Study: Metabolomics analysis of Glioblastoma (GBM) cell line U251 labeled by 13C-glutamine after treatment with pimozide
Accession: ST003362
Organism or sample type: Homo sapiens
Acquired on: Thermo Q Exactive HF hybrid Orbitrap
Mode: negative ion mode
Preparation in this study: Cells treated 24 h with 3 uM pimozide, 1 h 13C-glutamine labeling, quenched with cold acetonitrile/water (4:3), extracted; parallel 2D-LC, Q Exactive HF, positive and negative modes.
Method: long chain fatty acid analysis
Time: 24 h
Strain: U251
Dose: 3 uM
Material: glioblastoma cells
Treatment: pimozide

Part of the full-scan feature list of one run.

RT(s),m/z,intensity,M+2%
455,313.166,1.5e5,-
455,368.212,1.4e5,-
456,381.222,1.9e5,-
456,512.264,9.6e4,-
456,573.293,5.8e4,-
457,535.325,7.0e4,-
457,315.198,2.5e5,-
458,283.192,1.2e5,-
458,352.216,9.3e4,-
459,449.151,7.3e4,-
459,511.365,1.1e5,-
459,497.349,8.9e4,-
460,237.117,1.8e5,-
461,226.145,5.8e4,-
462,508.206,1.0e5,-
464,385.166,6.7e4,-
465,196.143,5.6e4,-
465,432.175,1.2e5,-
465,225.150,7.2e4,-
466,497.346,7.0e4,-
466,480.306,5.6e4,-
466,291.164,1.7e5,-
467,348.276,8.1e4,-
467,362.292,7.4e4,-
467,281.176,1.4e5,-
467,408.240,1.4e5,-
468,491.193,8.2e4,-
468,505.208,7.3e4,-
470,297.117,9.0e4,-
470,299.166,7.6e4,-
470,470.289,1.3e5,-
470,484.305,1.0e5,-
471,528.295,1.3e5,-
471,506.253,6.7e4,-
471,542.310,1.0e5,-
471,285.171,6.1e4,-
471,243.197,9.5e4,-
471,520.270,6.1e4,-
472,224.166,6.7e4,-
472,265.181,7.8e4,-
473,201.150,1.3e5,-
473,446.074,7.6e4,-
473,196.143,6.0e4,-
473,209.155,3.2e5,-
473,475.196,6.9e4,-
473,489.212,7.9e4,-
474,343.213,1.2e5,-
474,286.052,1.3e5,-
475,225.112,8.2e4,-
475,440.996,7.4e4,-
475,310.175,2.5e5,-
475,329.197,1.7e5,-
476,327.164,1.8e5,-
476,267.197,1.2e5,-
476,490.193,7.5e4,-
476,380.222,2.1e5,-
477,341.198,8.2e4,-
478,440.325,1.6e5,-
478,541.242,7.9e4,-
479,509.372,5.9e4,-
479,267.160,5.8e4,-
479,421.283,1.8e5,-
479,237.150,1.5e5,-
480,459.313,6.0e4,-
480,267.124,7.0e4,-
481,324.201,5.9e4,-
481,475.197,9.4e4,-
481,489.212,7.8e4,-
482,313.166,1.6e5,-
482,369.981,9.4e4,-
482,431.222,5.5e4,-
482,335.053,2.5e5,-
483,252.114,1.1e5,-
484,277.145,7.9e4,-
484,378.999,6.8e4,-
484,229.181,5.6e4,-
485,243.197,2.3e5,-
485,301.157,7.4e4,-
485,418.019,1.4e5,-
485,399.006,1.5e5,-
485,216.854,6.4e4,-
487,351.183,6.1e4,-
488,235.134,1.3e5,-
488,282.180,7.5e4,-
489,276.093,1.0e5,-
489,510.284,1.1e5,-
489,524.299,9.3e4,-
489,466.222,7.9e4,-
490,469.365,1.8e5,-
490,570.342,9.7e4,-
490,556.326,1.2e5,-
490,364.213,1.1e5,-
490,221.155,9.1e4,-
490,544.326,5.8e4,-
491,565.243,7.1e4,-
491,587.308,1.8e5,-
492,385.308,7.1e4,-
492,239.166,7.5e4,-
492,211.088,2.2e5,-
493,283.155,2.3e5,-
494,241.181,2.0e5,-
494,297.171,1.7e5,-
494,431.171,1.5e5,-
494,445.187,1.5e5,-
495,738.894,1.1e5,-
495,505.354,7.7e4,-
495,491.338,7.6e4,-
496,739.396,1.0e5,-
496,320.191,1.4e5,-
496,243.197,9.9e4,-
497,617.779,1.5e5,-
498,396.251,6.6e4,-
498,467.266,7.0e4,-
499,213.150,2.3e5,-
500,360.276,9.0e4,-
500,374.292,7.6e4,-
501,609.782,9.9e4,-
502,263.165,5.7e4,-
502,267.160,2.9e5,-
503,601.783,1.9e5,-
503,541.242,1.3e5,-
503,311.187,8.1e4,-
504,295.155,1.1e5,-
504,243.197,1.1e5,-
505,627.374,3.3e5,8
505,573.330,7.4e4,-
505,376.253,5.7e4,-
506,612.437,6.9e4,-
506,601.348,6.4e4,-
507,193.124,1.1e5,-
508,237.186,3.7e5,-
508,238.190,6.0e4,-
510,514.315,6.5e4,-
511,347.264,1.4e5,-
511,524.300,7.5e4,-
511,510.284,8.8e4,-
512,490.193,6.6e4,-
513,565.243,1.5e5,-
513,466.222,6.7e4,-
513,251.130,9.4e4,-
514,283.138,2.1e5,-
514,401.164,1.2e5,-
514,541.242,6.9e4,-
515,298.175,6.9e4,-
515,283.156,1.1e5,-
515,475.197,2.1e5,-
515,243.197,1.5e5,-
515,205.160,5.7e4,-
515,489.213,1.9e5,-
515,313.239,2.4e5,-
516,404.303,6.6e4,-
516,418.318,5.6e4,-
516,286.185,1.8e5,-
516,323.151,7.5e4,-
517,311.975,7.0e4,-
517,277.145,1.5e5,-
517,229.181,3.7e5,-
517,355.297,2.3e5,-
517,362.292,7.8e4,-
517,197.098,6.4e4,-
518,376.308,6.5e4,-
518,257.213,5.7e4,-
519,414.261,1.9e5,-
519,540.295,1.4e5,-
519,339.182,8.4e4,-
519,311.014,5.6e4,-
519,473.003,8.4e4,-
519,390.287,7.9e4,-
519,302.988,6.0e4,-
519,501.038,8.1e4,-
519,376.272,7.1e4,-
520,341.234,1.5e5,-
520,499.172,1.5e5,-
520,505.009,1.1e5,-
520,503.115,1.6e5,-
520,334.995,7.0e4,-
520,428.185,3.3e5,-
520,519.027,9.9e4,-
520,331.002,6.2e4,-
520,456.204,2.0e5,-
520,329.234,1.7e5,-
520,615.317,9.4e4,-
520,515.012,6.6e4,-
520,483.008,6.0e4,-
520,487.021,1.1e5,-
520,255.161,6.3e4,-
521,371.016,1.4e5,-
521,322.994,9.2e4,-
521,526.325,9.1e4,-
521,497.025,5.8e4,-
521,343.001,7.3e4,-
521,338.989,7.2e4,-
522,248.080,6.2e4,-
522,337.011,7.7e4,-
522,283.138,1.4e5,-
523,271.192,3.7e5,-
523,283.155,1.2e5,-
524,341.180,1.3e5,-
524,496.305,1.2e5,-
524,417.061,8.0e4,-
524,397.308,6.1e4,-
524,239.166,5.5e4,-
524,534.285,8.5e4,-
524,373.260,6.1e4,-
525,495.311,6.3e4,-
525,509.327,7.0e4,-
525,223.134,1.7e5,-
525,282.099,9.9e4,-
526,424.248,2.0e5,-
526,253.083,2.7e5,-
526,415.318,3.8e5,-
526,429.334,3.5e5,-
526,481.354,8.0e4,-
527,302.234,6.9e4,-
527,288.218,6.6e4,-
527,495.370,1.1e5,-
527,417.280,9.7e4,-
527,393.250,1.4e5,-
528,407.266,1.3e5,-
528,586.347,6.0e4,-
529,211.134,8.1e4,-
529,460.222,1.6e5,-
529,490.225,7.1e4,-
529,329.234,2.1e5,-
529,243.197,1.0e5,-
529,580.288,8.5e4,-
529,452.279,6.6e4,-
530,594.303,1.4e5,-
530,509.300,9.4e4,-
530,584.230,1.3e5,-
531,263.132,6.5e4,-
531,345.037,6.0e4,-
531,481.302,9.3e4,-
531,467.287,1.0e5,-
531,453.226,5.9e4,-
531,308.191,1.3e5,-
531,281.176,8.4e4,-
531,225.150,2.2e5,-
531,365.119,1.8e5,-
532,208.098,1.6e5,-
532,251.131,3.3e5,-
532,285.207,2.1e5,-
532,397.235,6.2e4,-
532,415.198,7.8e4,-
533,373.260,7.1e4,-
533,283.138,7.0e4,-
535,499.315,1.1e5,-
536,562.278,8.8e4,-
536,303.161,6.7e4,-
537,630.374,1.7e5,9
537,556.336,5.7e4,-
538,600.363,7.5e4,-
538,485.300,7.8e4,-
540,255.161,1.5e5,-
540,311.133,7.1e4,-
541,285.117,1.9e5,-
541,448.248,9.6e4,-
542,311.187,2.9e5,-
542,211.098,1.6e5,-
542,598.347,1.2e5,-
542,341.180,1.8e5,11
543,337.203,2.2e5,-
543,527.310,6.5e4,-
544,625.134,6.6e4,-
544,215.166,2.0e5,-
545,485.300,9.5e4,-
545,490.196,2.9e5,-
546,335.187,9.9e4,-
546,465.280,8.3e4,-
546,315.198,9.1e4,-
546,291.163,6.5e4,-
547,257.213,8.2e4,-
547,276.160,5.8e4,-
547,358.297,1.1e5,-
547,495.291,9.0e4,-
547,542.347,7.3e4,-
547,474.199,1.9e5,-
548,475.203,6.3e4,-
548,455.289,1.1e5,-
548,375.010,5.5e4,-
549,580.288,3.1e5,-
549,355.001,8.6e4,-
549,440.302,7.9e4,-
549,555.259,6.0e4,-
549,483.047,5.6e4,-
549,453.282,8.1e4,-
549,564.271,6.9e4,-
549,329.005,6.7e4,-
549,662.291,5.9e4,-
549,516.313,1.2e5,-
549,529.284,9.4e4,-
549,530.330,8.4e4,-
549,251.202,8.1e4,-
549,529.030,6.1e4,-
549,504.269,5.7e4,-
549,452.279,3.2e5,-
549,556.326,1.7e5,-
549,253.083,3.4e5,-
549,608.319,1.9e5,-
549,502.271,1.7e5,-
549,448.248,6.2e4,-
550,370.992,6.1e4,-
550,257.176,5.6e4,-
550,638.442,6.9e4,-
550,565.057,6.4e4,-
550,225.150,2.0e5,-
550,537.016,1.0e5,-
551,267.197,8.6e4,-
551,297.171,6.1e4,-
551,300.067,1.3e5,-
551,404.151,1.2e5,-
552,433.333,1.3e5,-
552,253.143,1.3e5,-
552,227.093,6.7e4,-
552,375.165,6.2e4,-
552,299.187,6.8e4,-
552,499.315,8.1e4,-
552,313.203,7.7e4,-
553,390.241,2.6e5,-
553,473.218,1.4e5,-
553,459.202,1.7e5,-
554,381.313,2.3e5,-
554,283.138,8.3e4,-
554,490.224,8.4e4,-
554,741.148,1.1e5,-
555,317.140,8.0e4,-
555,570.342,3.1e5,-
556,283.080,1.7e5,-
556,283.155,5.6e4,-
556,405.313,7.0e4,-
557,315.255,1.4e5,-
557,416.302,2.2e5,-
557,430.318,1.4e5,18
557,227.202,2.3e5,13
558,448.248,3.3e5,-
558,275.166,5.9e4,-
558,267.197,1.9e5,-
559,540.340,7.2e4,-
559,483.320,3.2e5,-
559,538.278,2.0e5,-
559,271.228,6.2e4,-
559,543.340,9.6e4,-
559,360.313,6.7e4,-
560,374.328,7.4e4,-
560,311.223,7.4e4,-
560,381.313,6.3e4,-
560,499.315,7.1e4,-
561,618.304,1.2e5,-
561,768.486,5.7e4,-
561,533.300,9.7e4,-
561,604.288,7.3e4,-
561,608.230,1.1e5,-
561,460.185,9.1e4,-
561,476.207,7.7e4,-
562,613.301,7.1e4,-
562,323.187,1.3e5,-
562,519.369,1.8e5,11
562,671.351,7.0e4,-
562,685.368,8.4e4,-
562,701.166,1.4e5,15
562,360.258,2.7e5,-
562,505.354,1.9e5,11
563,428.277,1.2e5,-
563,498.262,1.4e5,-
563,225.104,9.8e4,-
563,357.228,7.8e4,-
563,565.049,5.7e4,-
564,195.140,5.8e4,-
565,408.252,5.8e4,-
565,498.192,1.4e5,-
565,466.254,1.2e5,-
565,526.314,6.1e4,-
565,480.270,9.0e4,-
565,404.151,1.7e5,-
566,381.313,7.1e4,-
566,606.303,1.0e5,-
566,610.247,1.5e5,-
566,620.320,1.4e5,-
566,303.161,1.0e5,-
566,770.501,8.5e4,-
566,528.286,6.3e4,-
566,634.336,6.3e4,-
566,535.316,1.2e5,-
566,412.282,3.1e5,-
566,399.322,1.1e5,-
566,478.294,6.6e4,-
567,269.212,3.2e5,-
567,547.016,7.1e4,-
567,355.177,1.9e5,-
567,367.176,7.7e4,-
567,565.056,6.3e4,-
567,471.007,5.9e4,-
568,638.330,1.2e5,-
568,496.305,1.1e5,-
568,557.276,8.8e4,-
568,467.010,5.9e4,-
568,624.315,7.7e4,-
568,628.257,1.2e5,-
568,229.181,8.4e4,-
568,788.506,7.1e4,-
